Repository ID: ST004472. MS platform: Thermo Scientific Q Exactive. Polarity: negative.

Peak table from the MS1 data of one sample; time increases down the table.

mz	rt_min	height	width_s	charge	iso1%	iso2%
220.996	11.49	1.9e5	39	-	-	-
420.059	11.49	1.0e5	22	1	20	-
127.001	11.49	8.8e4	51	-	-	-
124.984	11.49	7.3e4	74	-	-	-
359.015	11.49	6.3e4	32	-	-	-
236.971	11.49	5.7e4	38	-	-	-
339.059	11.49	4.9e4	20	-	-	-
202.026	11.51	4.1e5	39	1	17	8
234.976	11.51	1.5e5	48	-	-	-
374.992	11.51	9.4e4	30	-	-	-
314.946	11.51	6.7e4	23	-	-	-
299.006	11.54	1.9e5	38	1	10	-
236.992	11.54	8.4e4	44	-	-	-
77.015	11.56	1.4e5	50	-	-	-
283.028	11.56	1.0e5	41	-	-	-
183.004	11.56	8.2e4	19	-	-	-
115.004	11.58	6.1e4	14	-	-	-
254.170	11.61	4.2e5	8	-	-	-
179.990	11.61	3.1e5	14	-	-	-
132.982	11.61	2.6e5	16	-	-	-
210.999	11.61	2.1e5	41	-	-	-
90.971	11.61	1.4e5	10	-	-	-
134.061	11.61	1.2e5	13	-	-	-
380.163	11.61	1.1e5	8	-	-	-
181.014	11.61	6.1e4	6	-	-	-
211.109	11.61	6.1e4	8	-	-	-
414.129	11.61	5.6e4	33	-	-	-
162.019	11.61	5.4e4	35	-	-	-
215.129	11.61	5.2e4	6	-	-	-
320.047	11.61	4.9e4	7	-	-	-
146.046	11.63	3.0e5	7	-	-	-
199.055	11.63	2.9e5	24	-	-	-
281.039	11.63	2.8e5	10	1	14	-
116.035	11.63	2.5e5	6	-	-	-
111.020	11.63	1.7e5	36	-	-	-
360.152	11.63	1.6e5	8	-	-	-
108.022	11.63	1.4e5	10	-	-	-
263.016	11.63	1.3e5	7	-	-	-
495.228	11.63	1.2e5	6	-	-	-
182.057	11.63	1.2e5	6	-	-	-
501.216	11.63	1.2e5	6	-	-	-
94.030	11.63	1.1e5	8	-	-	-
109.029	11.63	9.6e4	7	-	-	-
148.040	11.63	9.3e4	37	-	-	-
201.113	11.63	8.9e4	7	-	-	-
370.027	11.63	8.8e4	6	-	-	-
336.134	11.63	8.7e4	7	-	-	-
237.091	11.63	8.6e4	6	-	-	-
182.009	11.63	8.3e4	6	-	-	-
132.030	11.63	8.3e4	7	-	-	-
383.138	11.63	7.9e4	7	-	-	-
354.032	11.63	7.5e4	6	-	-	-
112.104	11.63	6.9e4	7	-	-	-
99.009	11.63	6.1e4	55	-	-	-
192.030	11.63	5.9e4	10	-	-	-
152.071	11.63	5.6e4	8	-	-	-
399.117	11.63	5.5e4	6	-	-	-
82.030	11.63	5.2e4	20	-	-	-
228.087	11.63	5.2e4	8	-	-	-
403.025	11.63	5.0e4	6	-	-	-
221.066	11.63	4.7e4	6	-	-	-
283.021	11.63	4.6e4	13	-	-	-
334.137	11.66	2.5e5	10	-	-	-
232.038	11.66	2.4e5	8	-	-	-
221.951	11.66	2.2e5	10	-	-	-
208.985	11.66	1.8e5	7	-	-	-
156.121	11.66	1.1e5	7	-	-	-
116.056	11.66	1.0e5	11	-	-	-
112.937	11.66	9.3e4	7	-	-	-
126.003	11.66	9.0e4	6	-	-	-
234.035	11.66	8.6e4	8	-	-	-
327.063	11.66	8.4e4	7	-	-	-
432.084	11.66	6.6e4	10	-	-	-
122.025	11.66	6.6e4	27	-	-	-
425.007	11.66	6.1e4	7	-	-	-
96.960	11.66	5.9e4	6	-	-	-
141.030	11.66	5.8e4	8	-	-	-
107.050	11.66	4.7e4	30	-	-	-
79.957	11.66	4.6e4	6	-	-	-
420.105	11.68	4.4e5	8	1	22	-
126.019	11.68	2.4e5	10	-	-	-
117.115	11.68	2.0e5	6	-	-	-
313.119	11.68	1.1e5	13	-	-	-
108.029	11.68	1.1e5	13	-	-	-
560.164	11.68	8.2e4	8	-	-	-
398.123	11.68	7.5e4	34	-	-	-
164.035	11.68	6.3e4	30	-	-	-
183.974	11.68	6.3e4	8	-	-	-
185.082	11.68	4.6e4	11	-	-	-
81.046	11.68	4.5e4	7	-	-	-
297.145	11.68	4.4e4	7	-	-	-
463.107	11.68	4.4e4	7	-	-	-
202.048	11.70	3.4e5	34	1	13	-
281.107	11.70	2.5e5	11	-	-	-
393.086	11.70	2.0e5	10	1	36	44
236.105	11.70	1.3e5	20	-	-	-
103.004	11.70	1.3e5	17	-	-	-
215.837	11.70	1.1e5	35	-	-	-
212.834	11.70	1.1e5	15	-	-	-
292.033	11.70	9.6e4	14	-	-	-
95.980	11.70	9.6e4	27	-	-	-
247.990	11.70	9.1e4	20	-	-	-
442.086	11.70	7.0e4	7	-	-	-
177.030	11.70	6.6e4	8	-	-	-
205.004	11.70	5.8e4	10	-	-	-
251.097	11.70	5.7e4	14	-	-	-
180.030	11.70	5.6e4	31	-	-	-
123.946	11.70	5.4e4	18	-	-	-
96.977	11.70	5.4e4	28	-	-	-
284.267	11.70	5.2e4	26	-	-	-
157.050	11.70	4.9e4	38	-	-	-
210.015	11.70	4.8e4	37	-	-	-
125.035	11.70	4.8e4	7	-	-	-
218.103	11.70	4.7e4	15	-	-	-
239.028	11.70	4.5e4	31	-	-	-
100.040	11.70	4.2e4	8	-	-	-
255.132	11.73	4.6e5	11	1	12	-
233.150	11.73	2.3e5	8	-	-	-
99.926	11.73	1.4e5	23	-	-	-
415.068	11.73	1.2e5	8	-	-	-
155.082	11.73	1.0e5	10	-	-	-
349.091	11.73	9.2e4	10	-	-	-
214.833	11.73	9.0e4	14	-	-	-
331.118	11.73	8.8e4	10	-	-	-
100.933	11.73	8.5e4	11	-	-	-
225.051	11.73	8.5e4	11	-	-	-
130.040	11.73	8.4e4	14	-	-	-
315.141	11.73	7.3e4	8	-	-	-
329.152	11.73	7.1e4	10	-	-	-
137.892	11.73	7.0e4	27	-	-	-
379.091	11.73	6.8e4	10	-	-	-
534.151	11.73	6.5e4	10	-	-	-
220.971	11.73	6.3e4	13	-	-	-
425.123	11.73	5.9e4	18	-	-	-
294.029	11.73	5.7e4	8	-	-	-
302.155	11.73	5.7e4	13	-	-	-
260.007	11.73	5.6e4	14	-	-	-
123.858	11.73	5.4e4	8	-	-	-
118.051	11.73	5.2e4	18	-	-	-
193.025	11.73	4.9e4	21	-	-	-
274.061	11.75	3.0e5	15	-	-	-
379.112	11.75	2.9e5	8	-	-	-
156.064	11.75	2.5e5	13	-	-	-
254.106	11.75	2.0e5	11	-	-	-
222.015	11.75	1.8e5	30	-	-	-
319.127	11.75	1.6e5	10	-	-	-
129.092	11.75	1.5e5	174	-	-	-
166.983	11.75	1.4e5	47	-	-	-
315.113	11.75	1.3e5	8	-	-	-
200.054	11.75	1.2e5	16	-	-	-
236.096	11.75	1.1e5	13	-	-	-
192.061	11.75	1.0e5	10	-	-	-
114.056	11.75	9.3e4	23	-	-	-
221.154	11.75	9.3e4	18	-	-	-
215.997	11.75	8.8e4	15	-	-	-
352.093	11.75	8.3e4	7	-	-	-
236.064	11.75	8.1e4	14	-	-	-
190.039	11.75	7.3e4	17	-	-	-
170.082	11.75	6.2e4	18	-	-	-
401.130	11.75	5.8e4	7	-	-	-
263.083	11.75	5.2e4	34	-	-	-
271.106	11.75	4.9e4	7	-	-	-
397.101	11.75	4.9e4	14	-	-	-
179.056	11.75	4.5e4	14	-	-	-
206.020	11.75	4.5e4	23	-	-	-
341.109	11.75	4.3e4	11	-	-	-
183.060	11.75	4.3e4	17	-	-	-
258.083	11.77	1.6e5	18	-	-	-
232.050	11.77	1.5e5	15	-	-	-
356.171	11.77	1.2e5	15	-	-	-
238.067	11.77	1.1e5	14	-	-	-
132.900	11.77	9.5e4	27	-	-	-
214.048	11.77	8.5e4	13	-	-	-
215.032	11.77	7.8e4	11	-	-	-
168.066	11.77	7.2e4	18	-	-	-
295.125	11.77	6.2e4	10	-	-	-
280.078	11.77	6.0e4	16	-	-	-
80.917	11.77	5.3e4	37	-	-	-
217.836	11.77	4.6e4	46	-	-	-
251.067	11.77	4.5e4	11	-	-	-
309.171	11.77	4.3e4	21	-	-	-
72.993	11.80	2.5e5	31	-	-	-
76.970	11.80	2.0e5	27	-	-	-
174.030	11.80	1.9e5	18	-	-	-
116.059	11.80	1.4e5	13	-	-	-
92.928	11.80	1.3e5	20	-	-	-
120.016	11.80	1.2e5	20	-	-	-
173.056	11.80	1.1e5	6	-	-	-
157.098	11.80	1.1e5	11	-	-	-
94.925	11.80	9.3e4	18	-	-	-
235.181	11.80	8.0e4	18	-	-	-
139.043	11.80	7.4e4	16	-	-	-
173.004	11.80	7.2e4	20	-	-	-
176.027	11.80	7.1e4	14	-	-	-
252.978	11.80	6.2e4	21	-	-	-
320.028	11.80	6.2e4	11	-	-	-
159.066	11.80	6.0e4	41	-	-	-
289.108	11.80	6.0e4	10	-	-	-
221.800	11.80	5.1e4	17	-	-	-
304.039	11.80	4.9e4	13	-	-	-
155.071	11.80	4.8e4	35	-	-	-
149.060	11.80	4.7e4	14	-	-	-
171.066	11.82	2.1e5	11	-	-	-
135.894	11.82	2.1e5	26	-	-	-
210.931	11.82	1.9e5	23	-	-	-
127.076	11.82	8.2e4	20	-	-	-
262.028	11.82	4.9e4	16	-	-	-
78.919	11.82	4.6e4	27	-	-	-
209.934	11.82	4.2e4	20	-	-	-
208.934	11.84	4.4e5	24	-	-	-
225.015	11.84	3.0e5	20	-	-	-
116.061	11.84	1.9e5	17	-	-	-
166.014	11.84	9.0e4	47	-	-	-
156.005	11.84	5.2e4	51	-	-	-
327.181	11.84	4.9e4	21	-	-	-
227.005	11.84	4.3e4	45	-	-	-
196.025	11.84	4.3e4	19	-	-	-
116.091	11.87	6.0e4	16	-	-	-
250.981	11.89	1.3e5	30	-	-	-
172.958	11.91	4.4e5	27	-	-	-
195.906	11.91	8.8e4	19	-	-	-
201.049	11.91	8.1e4	19	-	-	-
224.056	11.91	6.0e4	13	-	-	-
139.999	11.91	4.8e4	12	-	-	-
157.024	11.91	4.4e4	119	-	-	-
188.905	11.94	5.9e4	28	-	-	-
286.912	11.94	5.8e4	17	-	-	-
165.019	11.96	2.8e5	14	1	9	-
154.947	11.96	2.2e5	28	-	-	-
106.041	11.96	1.2e5	13	-	-	-
232.924	11.96	4.4e4	17	-	-	-
126.859	11.96	4.1e4	31	-	-	-
99.006	11.99	2.8e5	34	-	-	-
236.953	11.99	1.9e5	21	-	-	-
196.994	11.99	1.8e5	30	-	-	-
181.009	11.99	1.3e5	17	-	-	-
313.931	11.99	1.1e5	14	-	-	-
272.883	11.99	5.3e4	14	-	-	-
101.981	11.99	5.2e4	19	-	-	-
256.995	11.99	4.6e4	12	-	-	-
173.957	11.99	4.6e4	27	-	-	-
278.000	12.01	2.5e5	31	-	-	-
187.097	12.01	1.1e5	9	-	-	-
204.970	12.01	7.8e4	14	-	-	-
143.991	12.01	7.6e4	20	-	-	-
246.981	12.01	6.3e4	24	-	-	-
347.140	12.03	1.2e5	7	-	-	-
320.047	12.03	7.5e4	10	-	-	-
116.111	12.06	1.4e5	10	-	-	-
140.964	12.06	7.5e4	7	-	-	-
192.958	12.06	5.8e4	17	-	-	-
348.139	12.08	4.3e5	11	1	8	-
116.972	12.08	1.6e5	28	-	-	-
160.089	12.08	1.3e5	13	-	-	-
118.969	12.08	6.2e4	28	-	-	-
143.023	12.11	3.0e5	6	-	-	-
116.032	12.11	2.9e5	14	-	-	-
285.001	12.11	2.1e5	9	-	-	-
312.988	12.11	1.3e5	16	-	-	-
225.054	12.11	1.2e5	6	-	-	-
283.141	12.11	1.1e5	13	-	-	-
185.118	12.11	5.4e4	152	-	-	-
136.991	12.11	5.3e4	115	-	-	-
74.999	12.13	3.5e5	4	-	-	-
223.020	12.13	1.3e5	21	-	-	-
145.030	12.13	1.1e5	13	-	-	-
207.058	12.13	1.0e5	10	-	-	-
475.133	12.13	8.5e4	13	-	-	-
534.222	12.13	6.4e4	10	-	-	-
240.155	12.13	5.6e4	14	-	-	-
130.040	12.13	5.4e4	10	-	-	-
331.097	12.13	5.3e4	8	-	-	-
229.009	12.13	4.8e4	35	-	-	-
158.033	12.13	4.2e4	8	-	-	-
130.059	12.13	4.2e4	20	-	-	-
73.029	12.15	4.5e5	105	-	-	-
470.227	12.15	3.5e5	15	-	-	-
101.061	12.15	2.9e5	191	-	-	-
156.027	12.15	2.1e5	39	-	-	-
219.009	12.15	1.9e5	11	-	-	-
158.939	12.15	1.2e5	17	-	-	-
139.043	12.15	7.2e4	6	-	-	-
469.224	12.15	7.1e4	10	-	-	-
267.000	12.15	6.4e4	21	-	-	-
196.025	12.15	5.1e4	8	-	-	-
269.058	12.15	4.1e4	7	-	-	-
76.039	12.18	2.3e5	6	-	-	-
106.041	12.18	9.8e4	4	-	-	-
130.134	12.18	7.2e4	24	-	-	-
214.833	12.18	5.1e4	10	-	-	-
220.154	12.18	4.8e4	25	-	-	-
261.083	12.18	4.1e4	34	-	-	-
205.051	12.20	1.4e5	21	-	-	-
248.973	12.20	6.1e4	30	-	-	-
197.093	12.20	4.7e4	16	-	-	-
143.023	12.22	3.9e5	36	-	-	-
250.076	12.22	3.6e5	34	-	-	-
225.054	12.22	2.7e5	25	-	-	-
185.047	12.22	1.9e5	24	-	-	-
215.033	12.22	1.8e5	25	-	-	-
222.942	12.22	1.8e5	10	-	-	-
277.087	12.22	1.4e5	26	-	-	-
301.152	12.22	1.4e5	20	-	-	-
382.145	12.22	9.2e4	13	-	-	-
142.051	12.22	8.1e4	40	-	-	-
92.024	12.22	6.4e4	22	-	-	-
118.927	12.22	5.8e4	13	-	-	-
154.001	12.22	5.3e4	8	-	-	-
219.945	12.22	5.2e4	11	-	-	-
72.993	12.25	4.4e5	11	-	-	-
402.107	12.25	1.2e5	17	-	-	-
91.003	12.25	6.6e4	14	-	-	-
265.002	12.25	5.8e4	18	-	-	-
258.073	12.25	5.8e4	14	-	-	-
74.003	12.27	4.5e5	10	-	-	-
118.000	12.27	3.5e5	10	-	-	-
123.004	12.27	3.0e5	10	-	-	-
166.996	12.27	2.5e5	10	-	-	-
367.153	12.27	2.4e5	22	-	-	-
105.003	12.27	2.2e5	12	-	-	-
370.929	12.27	1.7e5	8	-	-	-
350.155	12.27	1.2e5	17	-	-	-
105.032	12.27	9.9e4	14	-	-	-
212.834	12.27	8.4e4	13	-	-	-
136.000	12.27	7.3e4	7	-	-	-
378.908	12.27	6.5e4	7	-	-	-
89.991	12.27	5.1e4	11	-	-	-
103.022	12.29	4.0e5	10	-	-	-
167.134	12.29	3.7e5	10	-	-	-
91.058	12.29	2.8e5	21	-	-	-
184.152	12.29	2.6e5	10	-	-	-
149.113	12.29	2.4e5	10	-	-	-
401.115	12.29	2.0e5	21	-	-	-
211.072	12.29	1.8e5	12	-	-	-
183.992	12.29	1.6e5	8	-	-	-
148.996	12.29	1.6e5	12	-	-	-
201.071	12.29	1.4e5	27	-	-	-
287.090	12.29	1.3e5	15	-	-	-
71.013	12.29	1.1e5	26	-	-	-
90.028	12.29	1.0e5	22	-	-	-
244.215	12.29	7.2e4	14	-	-	-
180.059	12.29	5.9e4	19	-	-	-
89.069	12.29	4.3e4	11	-	-	-
196.061	12.32	3.6e5	34	-	-	-
105.072	12.32	3.5e5	10	-	-	-
334.127	12.32	2.5e5	25	-	-	-
371.387	12.32	2.5e5	10	-	-	-
223.156	12.32	2.2e5	15	-	-	-
365.146	12.32	2.1e5	21	-	-	-
119.035	12.32	1.5e5	34	-	-	-
136.102	12.32	1.1e5	15	-	-	-
379.381	12.32	9.4e4	14	-	-	-
484.243	12.32	8.2e4	7	-	-	-
90.046	12.32	8.1e4	10	-	-	-
154.123	12.32	8.1e4	8	-	-	-
150.002	12.32	7.4e4	122	-	-	-
267.079	12.34	3.5e5	38	-	-	-
77.015	12.34	3.0e5	14	-	-	-
219.046	12.34	2.3e5	28	-	-	-
229.066	12.34	1.8e5	25	-	-	-
365.139	12.34	1.5e5	14	-	-	-
146.024	12.34	1.3e5	8	-	-	-
249.068	12.34	1.3e5	21	-	-	-
161.045	12.34	1.2e5	7	-	-	-
308.128	12.34	1.1e5	10	-	-	-
156.066	12.34	1.1e5	21	-	-	-
245.053	12.34	8.8e4	12	-	-	-
230.078	12.34	8.6e4	17	-	-	-
407.136	12.34	8.3e4	10	-	-	-
200.020	12.34	8.3e4	8	-	-	-
251.097	12.34	7.4e4	10	-	-	-
93.040	12.34	7.4e4	17	-	-	-
89.070	12.34	6.8e4	14	-	-	-
245.058	12.34	4.6e4	14	-	-	-
433.160	12.34	4.2e4	24	-	-	-
479.259	12.36	4.0e5	28	1	23	-
316.171	12.36	3.3e5	24	-	-	-
239.077	12.36	3.2e5	19	-	-	-
281.107	12.36	3.1e5	25	-	-	-
370.933	12.36	2.7e5	12	-	-	-
88.039	12.36	2.5e5	19	-	-	-
327.088	12.36	1.9e5	28	-	-	-
99.027	12.36	1.9e5	19	-	-	-
221.155	12.36	1.5e5	12	-	-	-
377.138	12.36	1.5e5	29	-	-	-
214.072	12.36	1.5e5	25	-	-	-
113.024	12.36	1.4e5	29	-	-	-
380.153	12.36	1.4e5	7	-	-	-
343.065	12.36	1.4e5	26	-	-	-
185.039	12.36	1.3e5	21	-	-	-
353.149	12.36	1.0e5	8	-	-	-
372.160	12.36	1.0e5	17	-	-	-
116.025	12.36	9.6e4	7	-	-	-
279.058	12.36	9.1e4	11	-	-	-
147.048	12.36	8.8e4	10	-	-	-
154.001	12.36	8.8e4	11	-	-	-
249.076	12.36	8.1e4	18	-	-	-
103.031	12.36	7.9e4	17	-	-	-
331.182	12.36	7.8e4	21	-	-	-
243.090	12.38	4.4e5	18	-	-	-
